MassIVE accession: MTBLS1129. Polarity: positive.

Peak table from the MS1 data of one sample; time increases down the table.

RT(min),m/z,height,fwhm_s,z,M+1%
7.53,381.297,1.2e4,4,1,19
7.53,403.283,1.1e4,3,1,27
7.53,850.549,6.4e3,7,-,-
7.53,820.523,5.6e3,2,-,-
7.53,730.538,4.4e3,4,-,-
7.54,334.206,2.2e4,3,1,18
7.54,318.228,1.9e4,4,-,-
7.54,293.179,1.8e4,3,1,17
7.54,299.195,1.4e4,2,1,17
7.54,149.132,9.8e3,5,-,-
7.54,378.297,9.5e3,8,1,18
7.54,163.147,7.7e3,6,-,-
7.54,655.342,7.5e3,2,1,39
7.54,309.146,7.5e3,3,1,20
7.54,319.227,5.9e3,4,-,-
7.54,435.171,5.7e3,2,-,-
7.54,465.239,5.2e3,6,-,-
7.54,181.158,5.0e3,3,-,-
7.54,167.142,4.6e3,3,-,-
7.54,336.236,4.4e3,3,-,-
7.54,475.270,6.6e3,3,-,-
7.55,368.194,7.1e3,3,2,61
7.55,460.290,7.2e3,2,-,-
7.55,484.437,5.2e3,2,-,-
7.56,743.504,1.1e4,1,-,-
7.56,735.673,1.0e4,2,-,-
7.56,368.199,8.5e3,3,2,51
7.56,377.183,6.6e3,3,2,38
7.56,804.395,6.5e3,2,1,49
7.56,485.187,5.7e3,5,-,-
7.56,637.369,4.3e3,3,-,-
7.56,721.185,1.0e4,2,-,-
7.56,510.453,8.8e3,4,1,32
7.56,455.179,8.8e3,3,-,-
7.56,465.353,7.8e3,4,-,-
7.56,125.087,6.4e3,3,-,-
7.56,757.372,6.3e3,3,1,39
7.56,159.075,5.7e3,2,-,-
7.57,411.180,8.3e3,5,1,27
7.58,327.215,2.9e4,3,1,33
7.58,768.581,1.8e4,4,-,-
7.58,834.594,9.3e3,6,-,-
7.58,739.394,9.3e3,2,-,-
7.58,365.179,9.2e3,4,-,-
7.58,753.577,9.0e3,4,-,-
7.58,755.376,7.8e3,4,1,38
7.58,633.521,7.5e3,4,1,45
7.58,189.125,6.7e3,3,-,-
7.58,427.300,6.4e3,4,-,-
7.58,119.083,5.8e3,3,-,-
7.58,497.252,5.1e3,6,-,-
7.58,717.892,4.7e3,1,-,-
7.58,218.154,4.3e3,3,-,-
7.58,118.064,3.3e4,14,-,-
7.58,207.136,2.4e4,3,1,12
7.58,359.166,2.4e4,4,1,21
7.58,687.387,1.7e4,4,1,41
7.58,605.549,1.7e4,14,1,39
7.58,217.158,1.4e4,3,-,-
7.58,603.532,1.3e4,15,1,40
7.58,223.170,1.2e4,3,-,-
7.58,128.061,1.2e4,3,-,-
7.58,203.179,1.2e4,4,-,-
7.58,115.053,1.1e4,3,-,-
7.58,135.116,1.0e4,6,-,-
7.58,131.085,1.0e4,3,-,-
7.58,177.163,9.3e3,4,-,-
7.58,577.518,9.1e3,11,-,-
7.58,121.100,8.7e3,4,-,-
7.58,171.116,8.5e3,3,-,-
7.58,794.590,8.3e3,6,-,-
7.58,755.369,7.5e3,3,1,39
7.58,421.266,7.5e3,4,1,21
7.58,105.069,6.6e3,3,-,-
7.58,517.287,6.6e3,2,-,-
7.58,175.147,6.5e3,3,-,-
7.58,91.054,6.4e3,3,-,-
7.58,346.274,6.3e3,3,-,-
7.58,151.147,6.2e3,3,-,-
7.58,796.591,6.0e3,3,-,-
7.58,117.069,5.8e3,3,-,-
7.58,133.100,5.6e3,2,-,-
7.58,145.100,5.6e3,3,-,-
7.58,193.119,5.5e3,3,-,-
7.58,712.451,5.4e3,3,-,-
7.58,129.068,5.4e3,3,-,-
7.58,167.107,5.3e3,3,-,-
7.58,713.441,4.9e3,21,-,-
7.58,173.132,4.8e3,3,-,-
7.58,575.500,4.4e3,13,-,-
7.58,354.289,4.4e3,3,-,-
7.58,157.100,4.2e3,3,-,-
7.59,270.279,3.4e4,2,-,-
7.59,802.533,2.0e4,5,1,32
7.59,627.533,1.9e4,19,1,44
7.59,675.431,1.8e4,4,1,37
7.59,669.415,1.7e4,5,1,42
7.59,245.224,1.4e4,3,-,-
7.59,417.198,1.3e4,5,1,22
7.59,209.154,9.2e3,3,-,-
7.59,191.180,7.0e3,4,-,-
7.59,629.546,6.8e3,15,1,37
7.59,836.617,6.3e3,6,-,-
7.59,769.602,6.0e3,2,-,-
7.59,161.095,5.9e3,3,-,-
7.59,601.516,5.0e3,15,1,35
7.59,609.489,4.8e3,3,1,44
7.59,119.086,4.6e3,3,-,-
7.59,787.617,8.2e3,4,-,-
7.59,731.602,7.7e3,5,-,-
7.59,137.131,5.6e3,5,-,-
7.59,625.516,5.5e3,14,-,-
7.59,358.164,4.2e3,3,-,-
7.60,502.326,1.5e4,4,1,24
7.60,338.340,5.2e3,4,-,-
7.60,715.389,2.4e4,2,1,49
7.61,282.277,3.0e4,5,1,19
7.61,282.281,2.9e4,4,1,20
7.61,425.286,1.5e4,3,1,21
7.64,123.090,5.2e3,19,-,-
7.65,353.232,4.9e3,2,-,-
7.65,387.182,3.2e4,3,1,23
7.65,369.209,2.5e4,2,1,21
7.65,247.167,5.5e3,3,-,-
7.66,506.358,9.1e3,4,1,36
7.66,878.584,5.2e3,5,1,45
7.67,443.217,1.4e4,2,-,-
7.67,719.430,1.1e4,3,-,-
7.67,437.193,1.1e4,10,-,-
7.67,511.204,5.9e3,2,-,-
7.67,574.379,5.8e3,3,-,-
7.67,689.396,5.5e3,3,-,-
7.67,544.373,4.6e3,7,-,-
7.67,546.486,1.7e4,4,1,38
7.67,813.684,1.0e4,5,1,56
7.67,769.581,1.0e4,4,-,-
7.67,850.548,8.6e3,4,-,-
7.67,169.025,8.6e3,12,-,-
7.67,804.839,8.2e3,3,-,-
7.67,535.395,8.1e3,3,-,-
7.67,343.285,5.4e3,3,2,56
7.67,575.499,5.4e3,7,-,-
7.67,723.495,5.3e3,4,-,-
7.67,435.282,5.2e3,2,-,-
7.67,770.608,5.2e3,4,-,-
7.67,112.999,4.7e3,6,-,-
7.67,822.526,4.2e3,5,-,-
7.68,754.535,2.4e4,4,1,30
7.68,175.147,2.2e4,3,1,13
7.68,161.132,2.2e4,3,-,-
7.68,835.662,2.1e4,4,1,49
7.68,766.568,2.1e4,4,1,25
7.68,189.163,2.0e4,3,1,16
7.68,147.116,1.5e4,3,-,-
7.68,149.132,1.5e4,4,-,-
7.68,263.530,1.5e4,3,-,-
7.68,854.562,1.4e4,4,1,42
7.68,133.100,1.3e4,3,-,-
7.68,465.235,1.1e4,4,-,-
7.68,543.479,1.0e4,3,1,42
7.68,119.084,9.6e3,3,-,-
7.68,796.591,9.6e3,4,-,-
7.68,360.221,9.5e3,3,-,-
7.68,549.251,8.5e3,4,-,-
7.68,745.476,7.2e3,3,-,-
7.68,848.538,7.1e3,4,1,40
7.68,303.216,7.0e3,4,-,-
7.68,762.602,6.8e3,11,-,-
7.68,217.104,6.5e3,7,-,-
7.68,561.486,6.4e3,2,-,-
7.68,123.116,5.8e3,2,-,-
7.68,741.532,5.7e3,4,-,-
7.68,95.085,5.6e3,3,-,-
7.68,818.595,5.3e3,4,-,-
7.68,757.388,5.2e3,3,1,49
7.68,772.611,4.9e3,4,-,-
7.68,599.501,4.7e3,13,1,46
7.68,774.537,4.5e3,3,-,-
7.68,578.523,4.3e3,11,-,-
7.68,393.197,2.0e4,3,1,20
7.68,790.559,1.7e4,4,1,31
7.68,193.157,1.5e4,3,-,-
7.68,707.373,1.5e4,3,-,-
7.68,207.172,1.5e4,3,1,16
7.68,163.148,1.4e4,4,1,14
7.68,794.595,1.3e4,4,-,-
7.68,461.191,1.1e4,3,-,-
7.68,746.595,1.1e4,4,1,35
7.68,344.242,1.1e4,3,1,32
7.68,639.387,1.0e4,4,1,40
7.68,475.272,1.0e4,4,1,20
7.68,497.251,9.9e3,3,1,24
7.68,105.069,9.5e3,3,-,-
7.68,259.242,9.5e3,3,-,-
7.68,742.562,9.5e3,4,-,-
7.68,731.598,9.3e3,6,-,-
7.68,165.126,9.1e3,3,-,-
7.68,549.256,8.2e3,3,-,-
7.68,764.544,8.1e3,4,1,36
7.68,724.517,7.9e3,4,-,-
7.68,744.591,7.7e3,4,1,38
7.68,91.054,7.3e3,3,-,-
7.68,109.101,7.3e3,4,-,-
7.68,181.159,7.0e3,4,-,-
7.68,559.390,6.6e3,5,-,-
7.68,732.548,6.5e3,10,-,-
7.68,941.607,5.4e3,3,1,61
7.68,515.359,5.1e3,17,-,-
7.68,775.369,5.1e3,2,-,-
7.68,878.571,5.0e3,3,-,-
7.68,846.530,4.9e3,5,1,47
7.68,473.142,4.5e3,3,-,-
7.69,768.578,3.4e4,4,-,-
7.69,753.581,1.7e4,3,-,-
7.69,872.536,1.4e4,4,1,43
7.69,179.142,1.3e4,3,-,-
7.69,730.536,1.2e4,5,-,-
7.69,782.846,1.2e4,3,-,-
7.69,221.224,1.1e4,3,-,-
7.69,787.619,1.0e4,4,-,-
7.69,489.360,1.0e4,49,-,-
7.69,820.520,9.3e3,5,-,-
7.69,341.164,7.5e3,4,-,-
7.69,709.373,6.8e3,3,-,-
7.69,461.298,6.4e3,3,-,-
7.69,666.476,6.0e3,5,-,-
7.69,167.143,5.6e3,3,-,-
7.69,403.282,5.5e3,3,-,-
7.69,425.136,5.4e3,1,-,-
7.69,151.110,4.7e3,4,-,-
7.69,734.583,4.6e3,6,-,-
7.69,334.163,4.2e3,3,-,-
7.69,335.165,2.8e4,5,1,20
7.69,469.230,1.2e4,3,1,20
7.69,447.247,1.1e4,5,1,23
7.69,816.581,1.0e4,5,1,41
7.69,135.116,9.9e3,4,-,-
7.69,463.336,8.7e3,2,-,-
7.69,121.100,8.2e3,4,-,-
7.69,814.565,5.5e3,4,-,-
7.69,856.572,4.9e3,4,-,-
7.69,767.570,4.8e3,5,-,-
7.70,583.323,5.6e3,11,1,34
7.70,414.269,5.4e3,6,-,-
7.70,636.569,5.5e3,3,1,50
7.70,743.563,4.2e3,2,-,-
7.71,247.241,3.4e4,3,1,18
7.71,379.281,2.5e4,3,1,20
7.71,283.261,1.0e4,2,-,-
7.71,441.248,9.1e3,3,-,-
7.71,626.416,9.1e3,2,-,-
7.71,465.355,7.5e3,3,-,-
7.71,631.381,5.4e3,3,-,-
7.71,362.237,5.1e3,6,-,-
7.72,429.297,2.9e4,3,1,23
7.72,407.316,1.8e4,3,1,29
7.72,425.213,5.9e3,6,1,26
7.72,363.267,1.3e4,3,2,37
7.72,301.075,1.2e4,24,-,-
7.72,355.277,5.4e3,3,2,45
7.73,485.360,2.3e4,3,1,26
7.73,649.466,7.2e3,4,-,-
7.73,770.439,4.8e3,3,1,46
7.73,415.237,1.9e4,3,1,23
7.73,350.258,1.3e4,2,2,39
7.73,239.237,1.0e4,3,-,-
7.73,354.275,9.3e3,3,-,-
7.73,399.260,5.2e3,4,-,-
7.74,205.634,5.5e3,3,-,-
7.74,185.116,9.6e3,6,-,-
7.75,229.142,5.0e3,2,-,-
7.76,359.237,5.5e3,9,-,-
7.76,623.314,8.7e3,16,1,27
7.76,812.595,4.3e3,3,-,-
7.76,236.070,4.3e3,2,-,-
7.77,753.526,4.3e3,5,-,-
7.78,510.354,2.8e4,3,1,23
7.78,787.602,6.4e3,4,-,-
7.78,357.137,5.6e3,13,1,24
7.79,210.127,8.2e3,2,-,-
7.79,149.081,4.4e3,4,-,-
7.80,512.502,1.8e4,3,1,31
7.80,574.385,1.4e4,5,1,28
7.80,236.073,5.2e3,2,-,-
7.80,552.401,3.2e4,3,1,24
7.81,331.263,1.2e4,3,1,22
7.81,375.226,1.4e4,3,-,-
7.81,362.236,7.6e3,6,-,-
7.81,104.107,6.1e3,6,-,-
7.82,425.274,7.6e3,3,1,34
7.82,415.215,5.3e3,4,-,-
7.82,207.112,4.8e3,2,2,32
7.82,411.217,4.7e3,3,1,28
7.82,546.428,4.7e3,3,2,80
7.82,121.100,4.5e3,3,-,-
7.82,441.250,3.2e4,4,1,23
7.82,283.265,3.1e4,3,1,19
7.82,554.419,2.8e4,3,2,63
7.82,385.260,2.1e4,2,2,45
7.82,248.245,1.8e4,3,-,-
7.82,368.285,1.3e4,3,2,55
7.82,765.542,1.1e4,3,-,-
7.82,386.258,9.8e3,3,2,41
7.82,339.623,8.4e3,2,-,-
7.82,384.265,5.1e3,2,-,-
7.82,363.305,4.9e3,4,1,26
7.83,558.353,2.9e4,4,1,26
7.83,822.467,2.9e4,3,1,55
7.83,538.345,1.1e4,19,-,-
7.83,227.627,1.1e4,3,2,27
7.83,494.315,1.0e4,6,1,18
7.83,135.116,6.1e3,4,-,-
7.83,580.333,5.5e3,5,-,-
7.83,484.469,5.4e3,3,-,-
7.83,437.194,9.1e3,6,-,-
7.83,626.395,6.9e3,15,-,-
7.83,518.362,4.5e3,4,1,30
7.84,713.443,7.3e3,17,-,-
7.84,743.562,4.6e3,4,-,-
7.84,578.417,1.6e4,4,1,24
7.84,289.250,7.7e3,3,-,-
7.85,363.182,3.4e4,3,1,20
7.85,600.398,6.7e3,4,1,38
7.85,366.192,5.3e3,3,-,-
7.85,351.226,1.7e4,4,1,19
7.85,366.187,4.8e3,3,-,-
7.87,371.100,1.7e4,3,1,34
7.87,355.069,1.5e4,3,1,34
7.87,559.130,2.2e4,3,1,42
7.88,199.187,8.6e3,105,-,-
7.88,787.601,7.2e3,6,-,-
7.88,236.073,5.3e3,3,-,-
7.88,100.510,5.0e3,23,-,-
7.90,91.505,1.4e4,22,-,-
7.90,234.040,1.2e4,26,-,-
7.90,349.239,5.9e3,7,1,32
7.91,98.961,1.7e4,23,-,-
7.91,665.463,7.3e3,71,-,-
7.92,488.358,3.1e4,73,-,-
7.92,165.990,9.4e3,24,-,-
7.92,437.195,5.1e3,10,-,-
7.92,638.588,4.3e3,3,-,-
7.92,141.984,3.3e4,24,1,16
7.92,143.959,9.0e3,22,-,-
7.93,99.512,1.1e4,22,-,-
7.93,565.365,2.5e4,3,1,26
7.93,621.438,1.2e4,80,-,-
7.93,472.361,6.6e3,12,-,-
7.93,627.531,6.4e3,13,-,-
7.94,653.318,1.8e4,3,1,28
7.95,533.387,1.3e4,55,-,-
7.95,166.104,5.8e3,17,-,-
7.95,186.981,5.6e3,21,-,-
7.95,103.955,1.6e4,24,-,-
7.95,428.334,7.5e3,11,1,26
7.96,229.139,8.1e3,18,-,-
7.96,667.561,6.2e3,3,1,49
7.97,473.297,1.1e4,4,-,-
7.97,322.346,9.7e3,4,1,25
7.97,516.577,6.3e3,3,-,-
7.97,667.555,5.9e3,3,1,51
7.98,184.985,1.4e4,22,-,-
7.98,140.996,1.3e4,26,-,-
7.98,536.404,1.1e4,3,-,-
7.98,494.763,5.4e3,2,-,-
7.98,229.142,7.9e3,7,-,-
7.98,236.070,6.1e3,8,-,-
7.98,558.386,4.6e3,2,-,-
7.99,111.020,4.6e3,20,-,-
7.99,197.173,2.2e4,88,-,-
7.99,465.354,9.1e3,3,-,-
8.00,196.314,6.3e3,18,-,-
8.01,125.986,2.9e4,1,-,-
8.01,256.264,1.4e4,3,-,-
8.01,310.311,1.2e4,2,-,-
8.01,280.095,5.3e3,17,-,-
8.01,389.198,2.9e4,3,1,21
8.01,561.410,8.9e3,12,-,-
8.01,387.197,7.0e3,4,1,26
8.01,520.612,6.1e3,3,-,-
8.01,445.228,5.4e3,2,1,28
8.02,496.372,3.2e4,5,1,22
8.02,518.355,1.7e4,6,1,25
8.02,564.339,1.6e4,4,-,-
8.02,562.418,8.2e3,4,-,-
8.02,565.351,7.1e3,2,-,-
8.03,422.301,5.4e3,6,-,-
8.03,540.534,2.5e4,3,1,35
8.04,538.424,1.9e4,2,1,28
8.04,544.368,4.9e3,6,-,-
8.04,149.082,4.9e3,15,-,-
8.06,194.153,1.7e4,115,-,-
8.07,641.135,8.7e3,3,1,49
8.07,104.106,6.0e3,6,-,-
8.07,641.127,8.8e3,2,1,49
8.08,564.436,8.7e3,7,1,34
8.08,371.099,4.3e3,3,-,-
8.08,560.406,1.8e4,9,-,-
8.08,538.339,1.3e4,11,-,-
8.08,889.523,1.3e4,24,1,44
